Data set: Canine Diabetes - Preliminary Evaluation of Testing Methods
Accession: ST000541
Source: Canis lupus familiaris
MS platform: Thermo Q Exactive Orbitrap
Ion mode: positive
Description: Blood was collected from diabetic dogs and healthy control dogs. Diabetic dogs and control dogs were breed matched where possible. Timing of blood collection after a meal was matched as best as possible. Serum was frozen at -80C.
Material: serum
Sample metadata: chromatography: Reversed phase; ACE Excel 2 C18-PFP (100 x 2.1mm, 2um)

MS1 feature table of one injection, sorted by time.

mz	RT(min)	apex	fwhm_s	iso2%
89.008	12.15	3.7e5	4	-
558.402	12.15	5.0e5	9	-
674.504	12.15	3.3e5	9	-
441.830	12.15	3.0e5	9	-
216.096	12.17	3.7e5	2	-
333.166	12.17	1.7e5	2	-
171.138	12.18	6.8e5	3	-
441.329	12.18	5.8e5	10	-
70.012	12.18	3.8e5	4	-
186.221	12.18	2.7e5	2	-
153.127	12.18	1.9e5	3	-
209.153	12.19	2.9e5	3	-
653.462	12.19	2.9e5	8	-
432.815	12.19	2.7e5	9	-
443.806	12.19	2.3e5	9	-
89.507	12.19	1.2e6	2	-
89.008	12.20	3.2e5	2	-
227.200	12.20	1.8e5	2	-
536.389	12.22	5.9e5	9	-
538.867	12.22	2.0e5	10	-
89.507	12.22	1.3e6	1	-
527.875	12.23	2.2e5	10	-
89.507	12.24	1.2e6	1	-
484.383	12.25	2.3e5	6	-
514.376	12.25	6.1e5	10	-
419.315	12.25	3.8e5	10	-
536.890	12.25	3.2e5	9	-
631.445	12.25	3.2e5	8	-
820.598	12.25	1.9e5	9	16
376.201	12.25	1.9e5	4	-
410.802	12.26	1.8e5	10	-
89.507	12.26	1.3e6	1	-
89.008	12.26	3.4e5	2	-
421.793	12.27	1.9e5	9	-
505.862	12.28	2.8e5	8	-
516.854	12.28	2.0e5	9	-
89.507	12.28	1.3e6	2	-
70.012	12.28	3.6e5	27	-
540.409	12.28	3.1e5	5	-
99.014	12.28	2.0e5	29	-
89.008	12.29	3.8e5	1	-
630.477	12.29	2.9e5	9	-
102.006	12.30	2.0e5	8	-
89.008	12.30	3.6e5	1	-
82.022	12.31	3.7e5	7	-
609.436	12.32	3.5e5	9	-
391.305	12.32	2.0e5	2	-
89.008	12.33	4.1e5	2	-
484.351	12.34	1.9e5	8	-
89.008	12.35	3.9e5	1	-
183.174	12.35	2.2e5	5	-
494.840	12.35	2.0e5	10	-
129.127	12.35	7.2e5	3	-
492.363	12.35	5.7e5	10	-
578.909	12.35	1.8e5	9	-
111.116	12.35	1.8e5	3	-
329.004	12.36	2.5e5	3	-
327.007	12.36	2.5e5	3	-
587.421	12.36	3.7e5	8	-
492.864	12.36	3.1e5	9	-
776.571	12.36	2.4e5	10	-
102.061	12.37	1.9e5	20	-
483.849	12.37	2.6e5	10	-
89.008	12.40	3.9e5	3	-
177.054	12.40	7.1e5	2	-
149.023	12.40	2.1e5	3	-
682.483	12.40	1.8e5	9	-
354.284	12.41	1.1e6	2	3
223.096	12.41	6.9e5	2	-
82.022	12.41	3.6e5	20	-
359.239	12.41	2.4e5	2	-
163.133	12.41	1.7e5	3	-
660.972	12.41	1.8e5	9	-
470.350	12.42	5.1e5	10	-
380.255	12.42	3.8e5	2	-
586.451	12.42	2.3e5	8	-
461.836	12.42	2.2e5	9	-
272.258	12.42	1.9e5	3	-
565.410	12.42	4.2e5	10	-
472.827	12.42	2.3e5	7	-
556.897	12.42	1.7e5	10	-
470.851	12.43	2.6e5	10	-
191.143	12.45	9.5e5	2	-
660.470	12.45	2.5e5	10	-
213.148	12.45	1.9e5	3	-
732.545	12.47	2.3e5	9	-
543.898	12.48	2.5e5	9	-
278.208	12.49	2.7e5	10	-
91.504	12.49	9.7e5	22	-
543.396	12.50	4.6e5	9	-
534.883	12.51	1.8e5	10	-
395.291	12.52	4.1e5	2	-
448.336	12.52	4.0e5	9	-
638.457	12.52	2.7e5	8	-
257.619	12.53	4.4e5	3	-
120.025	12.53	1.8e5	2	-
419.299	12.53	1.8e5	2	-
228.119	12.53	1.4e6	2	-
236.106	12.53	2.8e5	2	-
450.814	12.53	1.8e5	9	-
768.537	12.53	4.6e5	2	14
773.492	12.53	3.5e5	2	17
258.617	12.53	2.2e5	2	-
407.300	12.54	6.2e5	3	-
400.246	12.54	2.5e5	3	-
439.823	12.54	2.2e5	9	-
89.008	12.55	4.4e5	2	-
256.226	12.55	3.8e5	13	-
512.871	12.55	2.3e5	8	-
468.307	12.56	4.7e5	3	-
209.153	12.56	6.9e5	2	-
616.945	12.56	1.8e5	10	-
199.169	12.56	8.1e5	3	-
111.116	12.56	4.1e5	3	-
523.862	12.56	1.8e5	8	-
217.179	12.57	2.4e5	3	-
732.467	12.57	9.7e5	3	13
193.122	12.57	2.1e5	3	-
616.444	12.57	2.8e5	10	-
521.384	12.58	4.3e5	11	-
688.519	12.58	1.8e5	9	-
99.014	12.60	2.2e5	18	-
179.106	12.60	1.3e6	3	-
89.008	12.61	4.7e5	3	-
426.323	12.61	2.4e5	8	-
263.102	12.63	1.8e5	2	-
219.112	12.63	2.1e5	2	-
594.431	12.63	2.8e5	11	-
518.323	12.65	3.4e5	3	9
70.012	12.67	3.0e5	11	-
268.226	12.67	2.5e5	2	-
290.208	12.67	2.6e5	2	-
217.104	12.67	2.2e5	2	-
542.323	12.67	1.7e5	2	-
499.371	12.68	3.8e5	9	-
490.857	12.68	1.9e5	8	-
180.101	12.69	2.6e5	2	-
299.257	12.69	1.7e5	2	-
219.195	12.70	1.8e5	3	-
667.478	12.71	1.8e5	8	-
572.919	12.72	2.1e5	9	-
92.503	12.72	1.7e5	2	-
572.417	12.73	3.2e5	9	-
92.503	12.74	1.7e5	1	-
208.098	12.76	1.2e6	2	-
89.008	12.77	5.1e5	10	-
437.192	12.77	4.1e5	2	-
219.137	12.77	2.3e5	2	-
197.153	12.77	1.9e5	6	-
91.027	12.77	3.4e5	20	-
299.257	12.77	3.1e5	2	-
281.247	12.77	2.5e5	2	-
477.859	12.78	1.8e5	9	-
110.989	12.78	1.8e5	3	-
477.357	12.79	3.5e5	9	-
550.405	12.79	3.2e5	9	-
197.536	12.79	2.7e5	3	-
645.460	12.79	1.9e5	6	-
99.014	12.79	1.9e5	4	-
89.008	12.80	5.2e5	2	-
140.068	12.82	9.3e5	3	-
192.103	12.82	9.0e5	2	-
378.156	12.82	1.7e5	2	29
92.503	12.83	1.8e5	1	-
70.012	12.83	2.7e5	17	-
99.014	12.83	1.9e5	3	-
92.503	12.84	1.7e5	1	-
249.182	12.85	2.1e5	2	-
227.200	12.85	2.1e5	3	-
494.323	12.85	1.4e6	6	5
266.638	12.85	2.7e5	6	-
91.008	12.86	2.4e5	36	-
110.990	12.86	1.9e5	5	-
623.452	12.87	1.8e5	10	-
478.292	12.88	5.4e5	3	6
251.163	12.89	2.2e5	2	-
294.263	12.90	1.9e5	3	-
99.014	12.90	1.9e5	4	-
277.236	12.90	1.7e5	2	-
299.218	12.90	2.4e5	3	-
502.292	12.90	7.4e5	2	6
89.008	12.90	5.3e5	9	-
92.503	12.90	1.8e5	4	-
455.344	12.91	2.1e5	10	-
528.389	12.92	2.8e5	9	-
601.437	12.92	1.8e5	8	-
111.051	12.93	1.9e5	14	-
219.137	12.95	8.9e5	2	-
281.247	12.95	7.6e5	2	-
228.124	12.95	6.8e5	2	-
317.268	12.95	6.3e5	2	-
229.121	12.95	2.9e5	2	-
255.192	12.95	4.3e5	3	-
185.153	12.95	3.3e5	6	-
233.210	12.95	2.8e5	2	-
339.250	12.95	2.2e5	2	-
546.282	12.96	3.5e5	5	-
227.123	12.96	2.1e5	2	-
484.384	12.97	2.1e5	5	-
140.068	12.97	1.0e6	7	-
279.646	12.98	9.5e5	3	-
288.633	12.98	6.9e5	3	-
287.632	12.98	3.4e5	2	-
289.630	12.98	3.4e5	2	-
542.320	12.98	2.9e5	2	-
82.022	12.98	3.2e5	21	-
301.630	12.98	2.5e5	3	-
291.646	12.99	9.5e5	3	-
300.632	12.99	7.1e5	2	-
89.008	12.99	5.5e5	3	-
233.189	12.99	3.6e5	2	-
566.320	12.99	2.4e5	2	-
299.632	12.99	3.3e5	2	-
568.338	13.00	3.2e5	3	-
506.379	13.00	2.0e5	8	-
440.357	13.00	3.3e5	5	-
89.008	13.02	4.7e5	1	-
250.118	13.02	6.4e5	2	-
92.503	13.02	1.9e5	2	-
258.623	13.03	5.0e5	3	-
259.190	13.03	3.3e5	3	-
526.292	13.04	4.9e5	2	7
266.609	13.04	2.6e5	2	-
267.609	13.04	4.5e5	3	-
89.008	13.04	5.4e5	2	-
482.323	13.05	4.2e5	3	-
279.609	13.05	3.5e5	3	-
111.051	13.05	1.9e5	9	-
92.503	13.05	1.9e5	1	-
278.609	13.05	1.7e5	3	-
270.623	13.05	3.6e5	3	-
91.008	13.05	2.5e5	6	-
396.331	13.05	3.8e5	6	-
110.989	13.05	2.0e5	13	-
401.286	13.05	1.9e5	5	-
197.189	13.06	2.1e5	10	-
92.503	13.06	1.8e5	1	-
209.153	13.08	8.6e5	2	-
140.068	13.09	1.1e6	1	-
92.503	13.10	1.9e5	1	-
567.323	13.11	4.1e5	3	-
335.278	13.11	2.4e5	5	-
568.338	13.11	1.2e6	3	7
357.260	13.11	2.8e5	6	-
303.646	13.11	1.7e5	2	-
299.632	13.11	1.2e6	3	-
352.305	13.11	4.4e5	5	-
566.320	13.12	1.3e6	3	-
301.630	13.12	9.6e5	3	-
104.107	13.12	7.5e5	5	-
299.134	13.12	3.7e5	3	-
120.025	13.12	3.2e5	3	-
560.298	13.12	2.6e5	2	-
302.630	13.12	2.0e5	3	-
289.630	13.13	1.3e6	3	-
287.134	13.13	6.6e5	3	-
551.312	13.13	2.5e5	2	-
539.311	13.13	1.8e5	2	-
290.630	13.13	2.2e5	3	-
548.299	13.13	1.7e5	3	-
239.127	13.14	8.7e5	2	-
308.279	13.14	3.7e5	6	-
295.189	13.14	3.6e5	3	-
197.153	13.14	2.1e5	3	-
291.252	13.14	2.8e5	6	-
89.008	13.14	4.3e5	2	-
130.533	13.15	1.9e5	75	-
263.200	13.15	5.8e5	2	-
313.234	13.15	3.7e5	10	-
140.068	13.16	1.0e6	2	-
228.268	13.17	5.8e5	6	-
99.014	13.17	2.0e5	3	-
91.008	13.18	2.3e5	5	-
82.022	13.19	2.2e5	12	-
440.357	13.19	1.9e5	3	-
91.008	13.20	2.6e5	3	-
269.208	13.21	2.2e5	9	-
110.522	13.21	1.3e6	189	-
89.008	13.21	5.8e5	4	-
92.503	13.21	2.3e5	16	-
99.014	13.21	1.9e5	32	-
70.991	13.21	1.7e5	9	-
199.169	13.22	4.5e5	3	-
570.354	13.22	2.4e5	3	-
108.023	13.23	1.8e5	84	-
89.008	13.24	6.2e5	2	-
396.331	13.24	2.1e5	3	-
454.292	13.25	3.1e5	2	-
528.308	13.25	1.9e5	2	-
89.008	13.26	5.7e5	2	-
193.503	13.26	2.1e5	25	-
255.231	13.27	2.9e5	2	-
109.023	13.28	1.0e6	176	-
91.008	13.28	2.5e5	3	-
111.051	13.28	2.2e5	15	-
302.304	13.30	6.7e5	3	-
91.008	13.30	2.7e5	5	-
352.306	13.30	2.5e5	3	-
110.988	13.31	2.1e5	4	-
70.012	13.32	1.9e5	12	-
546.354	13.33	3.6e5	3	-
570.354	13.34	9.2e5	3	7
89.008	13.34	5.9e5	2	-
313.640	13.34	1.9e5	2	-
383.167	13.34	1.7e5	3	-
313.234	13.35	2.6e5	5	-
267.171	13.35	2.6e5	2	-
308.279	13.35	2.3e5	4	-
82.022	13.35	1.8e5	16	-
89.008	13.37	6.2e5	2	-
140.068	13.37	6.0e5	4	-
288.159	13.37	5.8e5	4	-
298.143	13.37	2.9e5	3	-
258.278	13.37	2.1e5	3	-
297.146	13.37	7.4e5	4	-
518.320	13.37	3.6e5	3	-
296.146	13.38	3.7e5	3	-
317.659	13.38	2.5e5	3	-
195.993	13.38	6.3e5	150	-
167.070	13.39	1.1e6	2	-
91.008	13.39	2.9e5	3	-
111.519	13.39	6.1e5	85	-
167.998	13.39	2.1e5	120	-
119.013	13.39	1.8e5	27	-
92.503	13.40	2.4e5	5	-
111.051	13.41	2.1e5	4	-
89.008	13.41	6.1e5	3	-
110.990	13.42	2.2e5	3	-
124.087	13.42	1.1e6	125	-
296.635	13.43	2.2e5	2	-
396.331	13.43	2.2e5	2	-
91.008	13.45	2.5e5	3	-
269.208	13.45	1.9e5	5	-
89.008	13.47	6.0e5	2	-
292.654	13.47	3.3e5	3	-
301.640	13.47	4.3e5	3	-
92.503	13.48	2.3e5	7	-
214.252	13.48	8.3e5	3	-
111.051	13.49	2.3e5	6	-
89.008	13.49	6.0e5	1	-
116.524	13.49	3.7e5	25	-
110.989	13.49	2.3e5	6	-
352.305	13.50	8.0e5	3	4
357.260	13.50	5.9e5	2	-
335.278	13.50	4.3e5	2	-
91.008	13.51	2.4e5	2	-
140.068	13.52	6.7e5	2	-
89.008	13.52	5.8e5	1	-
89.008	13.53	5.0e5	4	-
149.023	13.53	3.7e5	2	-
167.033	13.53	3.0e5	2	-
279.158	13.54	6.3e5	2	-
125.529	13.54	2.0e5	69	-
121.023	13.54	1.9e5	5	-
313.234	13.55	6.9e5	3	-
308.278	13.55	9.7e5	3	-
104.107	13.55	8.2e5	5	-
291.252	13.55	6.5e5	3	-
515.311	13.55	3.5e5	3	-
307.149	13.55	2.7e5	3	-
319.656	13.55	2.2e5	3	-
316.659	13.56	3.1e5	4	-
523.298	13.56	2.8e5	3	-
298.143	13.56	9.5e5	4	-
318.657	13.56	9.0e5	4	-
524.298	13.56	7.5e5	3	-
306.151	13.56	7.0e5	3	-
308.672	13.56	1.9e5	3	-
267.646	13.57	7.9e5	4	-
120.025	13.57	4.3e5	4	-
295.647	13.57	6.5e5	4	-
570.354	13.58	2.9e5	3	-
111.541	13.58	2.5e5	7	-
91.008	13.58	2.1e5	1	-
199.169	13.59	6.6e5	3	-
444.307	13.59	5.2e5	2	-
279.231	13.59	2.5e5	2	-
457.303	13.59	2.3e5	2	-
819.475	13.59	1.7e5	2	-
430.292	13.60	1.7e5	2	-
480.307	13.63	1.2e6	3	5
269.208	13.63	4.9e5	2	-
247.226	13.63	3.0e5	3	-
89.008	13.63	5.9e5	4	-
92.503	13.64	2.4e5	6	-
91.008	13.66	2.7e5	6	-
89.008	13.67	6.5e5	3	-
303.231	13.68	2.1e5	2	-
92.503	13.68	2.1e5	1	-
170.096	13.69	4.0e5	3	-
281.247	13.69	3.3e5	2	-
299.257	13.69	2.3e5	2	-
572.370	13.69	1.8e5	3	-
91.008	13.70	2.8e5	1	-
92.503	13.71	2.3e5	4	-
288.640	13.74	7.3e5	4	-
140.068	13.74	6.4e5	5	-
310.655	13.74	2.6e5	4	-
544.336	13.74	1.0e6	3	7
280.654	13.74	9.5e5	4	-
